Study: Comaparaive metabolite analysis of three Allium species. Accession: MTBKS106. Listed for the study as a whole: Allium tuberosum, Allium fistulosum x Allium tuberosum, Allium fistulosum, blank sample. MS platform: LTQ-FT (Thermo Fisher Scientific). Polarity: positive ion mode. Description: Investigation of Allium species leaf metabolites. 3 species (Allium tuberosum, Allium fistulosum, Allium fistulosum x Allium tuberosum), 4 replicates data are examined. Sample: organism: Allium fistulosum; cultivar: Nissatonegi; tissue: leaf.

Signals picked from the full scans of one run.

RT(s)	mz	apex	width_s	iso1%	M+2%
3323	1362.276	2.1e4	11	-	-
3323	905.922	1.5e4	28	-	-
3323	907.920	1.3e4	15	-	-
3324	818.969	3.7e4	37	-	-
3324	312.999	2.3e4	13	-	-
3326	265.954	4.8e4	10	-	-
3326	816.946	2.9e4	25	-	-
3327	841.881	1.5e4	15	91	-
3327	814.912	1.3e4	20	-	-
3327	1185.653	1.3e4	8	-	-
3330	265.954	5.2e4	6	-	-
3334	236.184	5.0e4	14	-	-
3337	817.976	1.8e4	27	-	-
3338	265.954	6.9e4	17	-	-
3338	811.457	1.8e4	29	-	-
3338	820.158	1.3e4	26	-	-
3340	312.999	2.9e4	11	-	-
3340	1102.670	2.5e4	23	-	-
3340	534.938	2.1e4	13	-	-
3340	540.940	2.1e4	10	-	-
3340	820.406	2.0e4	18	-	-
3340	841.379	2.0e4	30	-	-
3340	415.199	1.8e4	14	-	-
3340	1115.023	1.8e4	37	-	-
3340	808.412	1.5e4	23	-	-
3344	1104.715	1.3e4	37	-	-
3347	1081.227	1.8e4	33	-	-
3347	1081.560	1.3e4	14	-	-
3348	548.272	1.9e4	80	-	-
3348	1116.564	1.3e4	12	-	-
3350	415.199	1.8e4	13	-	-
3350	415.450	1.7e4	16	-	-
3350	579.272	1.3e4	70	-	-
3351	376.039	7.6e4	12	15	-
3351	265.954	7.4e4	13	-	-
3351	307.998	4.3e4	13	-	-
3351	1101.667	3.5e4	23	-	-
3359	307.994	2.1e4	20	-	-
3359	309.990	1.9e4	24	34	-
3360	236.184	4.9e4	9	-	-
